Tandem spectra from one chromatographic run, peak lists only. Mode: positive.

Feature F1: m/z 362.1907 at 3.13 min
mass  Relative
80.056  3
87.045  5
89.060  70
90.064  5
102.068  9
107.070  5
111.073  3
117.090  2
124.081  8
131.070  3
133.086  100
134.089  5
142.091  2
146.094  5
155.099  19
164.105  6
168.106  3
175.097  4
177.112  56
178.115  4
199.124  15
219.121  2
221.138  20
239.148  3
243.153  2
265.163  5
283.174  8
327.200  4

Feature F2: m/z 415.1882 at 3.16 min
mass  Relative
87.043  3
181.044  4
189.045  8
207.055  13
232.071  3
233.069  25
251.079  18
271.886  3
277.099  11
295.100  4
321.122  5
326.148  9
348.164  9
350.886  4
361.184  3
370.176  7
370.682  4
381.195  42
381.703  14
382.203  7
383.189  6
383.684  3
384.202  7
391.164  3
392.184  100
392.690  53
393.187  6
393.683  5

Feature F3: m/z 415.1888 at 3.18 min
mass  Relative
89.065  30
133.085  57
151.094  32
175.057  43
193.063  100
195.057  53
200.130  36
221.140  34
221.199  26
222.135  28
225.065  41
265.156  28
282.851  33
319.882  43
327.708  28
332.962  30
350.871  36
353.216  30
369.888  37
381.682  32
392.182  42
392.825  29
396.214  30
403.718  29
406.221  33
407.706  32
412.186  32
412.691  27

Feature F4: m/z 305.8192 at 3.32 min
mass  Relative
89.082  25
130.081  25
139.083  20
161.106  31
171.053  23
174.114  58
187.199  24
189.091  64
191.102  21
205.146  42
207.111  70
217.970  29
218.158  43
233.127  68
237.124  19
240.174  100
241.161  22
242.984  19
251.147  69
252.151  27
261.187  26
262.191  63
264.187  30
271.202  24
277.169  56
284.206  33
293.222  41
299.188  22

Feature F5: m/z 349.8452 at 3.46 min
mass  Relative
80.054  4
87.047  3
89.061  44
90.063  5
102.068  7
111.070  4
124.080  7
133.086  100
144.076  4
146.095  4
155.098  8
164.104  5
174.074  3
175.098  3
177.110  50
178.117  4
179.119  3
221.137  16
233.064  4
239.152  5
251.090  2
262.119  3
265.167  7
277.098  2
283.173  13
293.142  5
327.198  10
349.846  12

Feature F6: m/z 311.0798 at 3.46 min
mass  Relative
92.051  32
108.045  15
111.120  15
156.008  32
156.079  26
157.023  20
163.108  18
209.157  14
218.023  11
223.937  3
234.146  11
235.053  10
245.100  32
271.165  14
294.919  11
299.121  19
311.076  100

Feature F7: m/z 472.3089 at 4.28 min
mass  Relative
89.058  56
103.076  100
104.079  15
117.090  32
133.085  42
147.098  23
162.108  16
175.088  21
177.107  43
199.127  18
204.973  16
212.131  21
215.062  15
223.155  28
224.128  19
283.175  15
337.219  16
338.146  17
355.238  16
391.162  16
408.219  17
421.235  17
429.198  18
451.685  15
459.282  24
461.891  16
470.277  42
470.782  33

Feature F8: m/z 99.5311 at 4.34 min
mass  Relative
80.992  36
81.523  77
88.021  70
90.524  58
99.532  100

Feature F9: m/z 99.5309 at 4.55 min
mass  Relative
83.089  35
88.022  100
91.029  54
97.029  45

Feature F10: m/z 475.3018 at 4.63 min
mass  Relative
89.060  24
101.060  10
103.075  100
104.079  11
117.092  50
131.106  8
133.086  28
147.102  61
158.096  7
161.116  17
177.110  28
180.108  11
191.127  24
199.095  8
202.118  8
205.144  11
209.128  6
219.160  7
221.139  10
224.131  9
235.156  10
253.159  7
297.194  5
329.190  6
417.239  6
475.302  24

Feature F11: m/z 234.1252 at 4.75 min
mass  Relative
134.940  19
152.956  21
157.114  32
160.957  31
189.043  7
194.962  29
203.998  50
204.065  13
205.003  19
205.203  10
212.970  37
213.985  33
216.114  24
216.256  21
222.007  99
223.126  39
223.930  10
224.007  20
224.096  5
225.213  13
230.980  22
234.126  100

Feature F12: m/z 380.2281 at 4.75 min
mass  Relative
95.087  11
166.051  10
178.968  13
184.067  24
194.961  15
196.138  10
212.974  20
214.253  10
222.010  25
226.012  12
230.977  22
240.027  11
256.259  28
257.264  10
258.031  27
296.137  24
305.139  13
352.251  89
353.247  32
360.006  20
371.230  27
371.811  13
373.242  10
376.063  11
378.016  33
378.230  10
378.323  12
380.229  100

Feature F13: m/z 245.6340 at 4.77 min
mass  Relative
155.067  40
171.119  83
173.153  38
212.969  58
222.007  80
223.119  72
226.121  86
230.936  100
243.137  80

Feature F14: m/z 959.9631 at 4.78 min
mass  Relative
168.108  11
245.002  8
272.940  7
329.181  7
335.928  12
345.956  7
371.104  7
386.469  12
398.910  7
407.451  8
461.933  9
518.231  13
575.666  12
653.907  8
658.926  8
682.195  13
683.355  7
699.671  8
741.632  7
741.709  10
813.798  7
821.023  16
841.788  12
904.648  10
909.508  10
914.523  9
923.022  8
959.964  100

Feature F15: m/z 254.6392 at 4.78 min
mass  Relative
85.103  93
113.139  32
133.081  16
155.175  19
167.093  40
178.228  7
181.971  7
216.942  19
219.050  13
221.103  33
234.949  100
235.064  48
236.090  7
236.939  38
239.149  50
243.796  11
252.961  70

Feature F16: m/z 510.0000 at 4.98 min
mass  Relative
89.061  42
103.075  90
127.073  22
133.090  34
140.960  36
177.113  29
178.115  25
274.966  21
310.846  23
335.106  24
352.196  23
385.250  22
387.202  26
387.818  34
407.820  26
433.943  26
442.492  49
451.482  23
451.949  27
463.817  21
467.177  21
489.543  24
498.482  44
499.141  20
500.496  24
501.516  24
507.501  100
507.995  60

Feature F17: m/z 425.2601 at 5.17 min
mass  Relative
103.076  19
131.107  19
133.085  8
147.102  12
151.090  7
161.113  14
167.098  13
173.059  9
180.105  9
181.081  8
191.056  8
200.169  7
206.131  7
221.100  8
225.083  12
235.159  7
244.092  7
266.094  7
291.114  9
315.164  8
333.183  8
345.158  9
358.218  7
360.980  7
387.339  8
391.252  7
410.037  10
425.261  100

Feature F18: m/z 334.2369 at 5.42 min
mass  Relative
105.031  3
150.062  2
151.026  3
152.914  1
175.144  4
192.875  2
232.203  7
236.160  2
258.217  2
261.198  2
276.188  6
278.210  51
278.288  4
279.217  11
279.783  1
280.198  2
288.172  3
288.229  2
306.265  1
312.846  1
317.162  3
332.320  3
334.237  100

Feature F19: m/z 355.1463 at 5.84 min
mass  Relative
136.924  10
144.180  1
154.930  10
175.149  7
190.950  11
195.962  5
208.965  4
222.050  4
223.183  2
290.891  3
296.301  8
311.895  5
313.204  4
320.125  7
337.123  4
337.254  7
353.193  8
355.148  100

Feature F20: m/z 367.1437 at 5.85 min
mass  Relative
117.094  7
225.156  7
233.096  6
235.151  6
241.146  9
243.160  12
245.891  2
259.157  10
261.170  15
269.196  5
287.188  25
287.234  8
287.332  9
293.197  7
302.881  6
305.191  33
306.194  3
323.218  8
348.870  7
349.143  11
350.132  5
350.303  3
350.888  10
352.798  6
365.139  6
367.144  100

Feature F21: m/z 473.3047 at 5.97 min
mass  Relative
103.077  2
133.087  3
223.152  2
250.234  3
252.077  3
255.115  2
261.146  3
266.203  2
273.130  2
282.281  2
290.887  3
307.136  2
309.183  3
317.824  4
323.880  2
347.130  1
355.247  2
368.754  2
369.142  1
374.822  2
411.189  2
428.830  2
433.993  4
437.210  2
448.843  2
470.307  3
471.359  1
473.306  100

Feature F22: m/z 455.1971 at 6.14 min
mass  Relative
117.096  13
131.102  10
147.099  12
161.069  11
171.117  13
173.131  12
180.090  17
182.090  12
201.052  16
225.157  19
241.151  11
243.162  29
279.178  22
313.206  27
331.217  32
332.214  10
356.244  12
357.228  20
373.204  15
375.242  58
377.242  15
377.323  15
432.252  13
435.344  10
437.191  100
439.179  11
453.323  11
455.198  52

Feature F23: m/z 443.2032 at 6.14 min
mass  Relative
87.047  4
117.090  6
118.073  5
133.084  6
142.938  7
160.075  7
195.124  9
214.220  6
225.126  7
265.259  4
276.205  5
293.205  6
318.356  6
336.165  6
343.269  4
362.870  5
363.310  38
364.312  19
365.153  5
380.229  9
401.163  11
405.011  7
419.175  25
421.171  6
423.204  5
437.198  11
438.196  4
443.206  100

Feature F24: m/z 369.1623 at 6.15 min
mass  Relative
136.922  26
154.936  24
170.085  3
174.975  10
190.952  63
192.962  9
208.962  18
209.968  14
210.956  13
230.984  11
231.092  8
254.181  18
270.199  14
277.002  7
289.200  13
310.142  6
333.139  27
349.169  12
351.382  13
362.972  10
367.189  11
369.162  100

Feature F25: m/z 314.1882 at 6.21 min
mass  Relative
91.055  55
149.022  56
149.064  24
173.131  25
175.092  27
189.165  30
198.224  39
203.128  28
217.157  24
223.144  28
227.034  23
253.107  24
254.115  27
260.206  28
262.166  23
265.148  21
268.165  28
273.155  28
285.219  19
293.677  25
295.090  30
295.133  26
302.684  100
303.187  19
305.683  30
306.167  30
311.694  30
312.196  26

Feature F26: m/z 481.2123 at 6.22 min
mass  Relative
93.072  12
133.085  17
142.173  10
151.099  13
177.113  10
180.089  11
194.881  12
207.054  11
209.083  12
240.223  12
247.057  9
261.172  12
269.183  11
321.246  9
324.986  10
359.194  14
368.831  9
382.857  9
399.244  9
400.296  9
412.101  11
419.270  14
426.763  9
461.257  13
463.242  11
478.945  12
479.228  14
481.215  100

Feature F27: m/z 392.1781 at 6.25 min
mass  Relative
136.916  34
179.979  26
190.952  65
192.879  24
197.231  49
210.955  52
228.898  36
233.078  62
245.065  25
253.088  31
274.921  34
280.067  18
312.260  27
330.851  34
344.880  36
348.235  40
348.270  38
351.149  44
353.798  32
353.957  25
369.155  100
370.179  23
373.160  45
385.905  33
387.173  62
388.178  34
390.248  29
392.173  45

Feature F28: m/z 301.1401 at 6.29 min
mass  Relative
133.089  15
174.936  7
217.197  17
265.252  16
283.163  12
283.247  24
284.210  19
285.249  16
299.063  11
301.140  100

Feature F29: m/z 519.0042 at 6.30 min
mass  Relative
89.057  22
133.086  17
134.090  25
195.117  18
205.083  19
207.057  22
235.107  20
275.105  19
284.276  21
301.203  20
321.121  17
325.236  18
330.846  19
344.133  17
365.880  20
371.223  31
388.188  17
424.459  22
480.669  24
489.502  20
498.492  61
507.500  100
508.010  23
508.494  17
510.004  26
516.534  17
516.786  25
517.344  77

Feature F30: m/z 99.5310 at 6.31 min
mass  Relative
79.022  20
90.525  34
97.028  41
99.530  100

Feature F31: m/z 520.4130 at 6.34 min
mass  Relative
96.089  3
133.082  3
177.116  3
183.073  3
188.106  3
205.126  3
234.068  3
284.169  3
284.693  3
309.274  4
312.201  2
348.986  3
357.288  3
380.332  13
381.191  5
381.335  3
381.700  5
489.006  2
489.483  2
498.420  4
498.496  9
507.501  17
507.984  2
508.026  5
510.032  3
513.532  3
518.423  3
520.415  100

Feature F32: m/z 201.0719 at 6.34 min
mass  Relative
149.012  16
184.025  18
201.071  100

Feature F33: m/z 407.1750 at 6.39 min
mass  Relative
101.059  50
131.860  13
145.092  68
149.070  13
164.908  13
174.938  69
195.074  16
225.817  21
228.968  67
241.942  53
300.917  44
309.163  78
309.291  56
311.192  46
329.866  100
330.190  50
332.685  59
334.859  48
351.407  69
357.146  33
361.245  37
368.878  43
371.880  49
378.863  36
379.235  36
389.165  78
391.217  26
405.246  45

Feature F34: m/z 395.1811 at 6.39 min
mass  Relative
101.060  7
133.087  19
169.106  7
195.012  9
217.117  4
221.250  2
228.878  4
252.151  9
291.898  9
299.178  8
303.184  5
313.124  7
322.206  9
337.177  8
339.153  5
353.180  7
357.224  8
358.241  7
367.192  11
372.199  5
373.159  6
373.213  5
375.256  12
377.202  10
388.798  6
393.207  28
393.288  10
395.182  100

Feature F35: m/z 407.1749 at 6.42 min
mass  Relative
101.059  23
174.936  22
177.107  19
181.041  27
212.917  29
226.094  44
232.135  24
233.090  25
238.869  21
255.176  39
257.104  23
273.266  34
275.194  42
297.185  26
301.078  31
301.205  29
311.247  23
329.190  20
329.876  37
330.200  62
330.936  37
341.129  35
345.193  22
345.242  43
375.176  30
389.158  47
390.897  40
407.176  100

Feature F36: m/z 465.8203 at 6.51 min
mass  Relative
89.058  90
125.132  51
133.085  100
137.138  39
144.071  42
147.106  33
166.090  38
177.110  97
199.094  34
235.126  38
249.120  34
254.142  47
257.249  47
261.132  36
278.053  34
294.214  52
300.047  46
303.231  43
305.863  33
307.099  39
337.094  39
369.377  41
373.213  40
391.229  56
408.331  35
443.279  33
457.306  61
463.248  37

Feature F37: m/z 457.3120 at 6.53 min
mass  Relative
95.090  3
133.081  3
145.019  4
147.113  4
195.124  4
248.108  4
249.091  3
280.919  4
283.265  8
295.195  4
343.869  3
378.231  4
386.886  4
387.872  4
415.184  3
416.270  4
430.998  3
432.264  5
433.197  4
434.204  5
435.226  4
436.991  4
440.351  5
450.244  4
451.174  4
451.204  9
455.327  5
457.312  100

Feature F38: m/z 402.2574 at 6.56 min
mass  Relative
97.099  37
173.138  9
177.097  67
189.108  36
193.038  36
207.843  9
210.157  47
214.168  21
223.090  15
275.278  33
286.185  43
306.842  45
314.868  32
323.840  42
363.176  31
368.912  44
373.233  34
383.168  38
385.180  55
386.877  18
397.176  28
399.747  32
400.000  47
400.200  10
400.327  38
402.258  100

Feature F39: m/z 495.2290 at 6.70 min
mass  Relative
81.070  22
89.059  17
93.068  16
136.076  14
218.101  15
224.933  20
239.239  14
240.172  18
251.079  24
275.187  25
276.117  13
283.269  21
284.261  15
309.267  17
328.162  15
341.146  13
350.861  13
360.895  14
389.263  24
415.276  15
417.270  19
433.281  18
433.378  18
437.217  13
457.116  14
472.752  16
491.756  14
495.228  100

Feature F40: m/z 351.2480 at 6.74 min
mass  Relative
156.075  3
193.205  22
195.098  12
224.124  3
263.087  13
300.917  10
314.218  21
314.959  10
333.180  7
349.184  42
351.246  100

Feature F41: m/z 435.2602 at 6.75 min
mass  Relative
149.144  14
211.133  16
229.036  14
239.237  15
263.084  16
283.263  21
283.283  17
299.186  15
307.131  21
313.160  24
316.145  14
331.184  18
332.169  15
345.216  17
351.262  12
360.207  14
366.119  17
368.806  17
377.166  15
391.221  20
395.172  12
397.169  13
413.325  12
414.346  18
415.175  18
433.189  27
433.213  28
435.256  100

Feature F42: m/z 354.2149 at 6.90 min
mass  Relative
117.072  15
165.170  21
167.066  21
182.077  16
183.078  17
189.167  16
204.082  15
226.094  9
235.099  32
237.063  10
263.079  12
263.237  20
265.202  17
277.094  13
279.174  14
281.247  11
283.263  69
284.270  6
289.101  12
293.088  14
301.194  36
307.102  8
332.288  10
335.207  20
337.114  11
337.263  10
352.132  9
354.215  100

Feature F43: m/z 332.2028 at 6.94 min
mass  Relative
139.148  26
151.096  35
167.065  27
175.027  24
182.071  36
191.071  25
207.053  20
213.087  81
215.144  18
229.052  18
237.066  23
249.074  9
267.071  7
283.259  54
293.095  21
294.086  16
301.674  3
307.110  27
311.832  6
332.203  100

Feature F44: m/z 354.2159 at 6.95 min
mass  Relative
87.878  1
100.062  5
119.002  5
166.039  1
168.876  2
175.151  7
195.049  5
233.075  6
237.064  4
249.885  2
283.232  5
283.264  15
286.176  7
293.088  7
294.080  1
308.670  3
331.228  5
331.298  7
350.371  7
354.215  100

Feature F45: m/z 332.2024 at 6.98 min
mass  Relative
95.020  13
121.065  11
160.059  32
205.027  5
207.139  16
213.084  23
219.036  15
223.052  15
263.079  8
283.247  12
293.089  21
295.281  8
303.176  6
313.264  14
332.204  100

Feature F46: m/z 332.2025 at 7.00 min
mass  Relative
111.116  41
160.057  29
179.179  67
182.070  100
213.087  84
221.195  10
237.064  39
281.093  64
283.262  85
284.263  44
301.174  38
330.319  39

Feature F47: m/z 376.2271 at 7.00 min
mass  Relative
95.084  8
133.086  8
148.086  2
175.019  1
182.069  14
207.794  2
248.104  6
257.126  15
279.166  2
281.088  7
284.257  4
293.094  7
301.184  8
354.037  3
365.146  9
366.941  2
376.230  100

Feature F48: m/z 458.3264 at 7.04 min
mass  Relative
107.085  50
111.039  17
147.115  63
151.065  63
153.982  15
177.116  72
178.098  68
183.171  56
188.148  43
191.103  52
204.137  60
205.105  22
245.153  49
280.242  43
295.089  71
308.187  61
309.192  100
322.209  41
340.339  84
358.239  68
388.959  14
419.272  18
455.325  66
456.326  38

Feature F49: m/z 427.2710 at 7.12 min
mass  Relative
89.062  41
129.069  4
133.084  26
151.096  44
154.055  26
237.071  12
263.109  13
294.134  30
324.330  13
347.319  100
348.316  15
377.173  19
390.056  10
407.342  16
411.109  8
424.989  16
425.277  13
427.265  59

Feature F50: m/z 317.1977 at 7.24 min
mass  Relative
143.002  4
154.058  4
167.062  11
175.026  3
176.069  4
189.041  8
189.070  2
198.083  47
199.081  7
207.048  1
215.071  4
219.046  9
223.943  2
225.064  3
233.068  6
233.231  3
237.070  7
245.064  11
259.075  3
263.083  23
264.076  2
265.082  2
265.252  4
281.087  5
283.262  41
307.108  36
308.143  1
317.198  100

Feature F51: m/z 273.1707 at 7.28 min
mass  Relative
95.081  2
109.110  2
112.990  3
124.990  2
131.002  3
132.045  6
141.048  9
145.016  2
154.055  100
155.060  3
156.051  4
163.027  3
169.017  3
173.011  2
189.045  2
193.034  2
207.055  4
217.029  2
218.052  2
219.053  12
220.057  4
237.064  12
245.072  2
257.244  2
263.081  30
264.083  6
267.077  2
273.173  49

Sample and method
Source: Homo sapiens
Instrument: maXis
Study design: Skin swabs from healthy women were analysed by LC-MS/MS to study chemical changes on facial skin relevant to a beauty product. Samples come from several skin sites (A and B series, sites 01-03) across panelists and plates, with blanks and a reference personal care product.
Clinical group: healthy
Extract: ethanol-water 1:1
Material: facial skin swab
Method: C18 reverse phase, ESI positive, maXis
Project: Shiseido skin samples
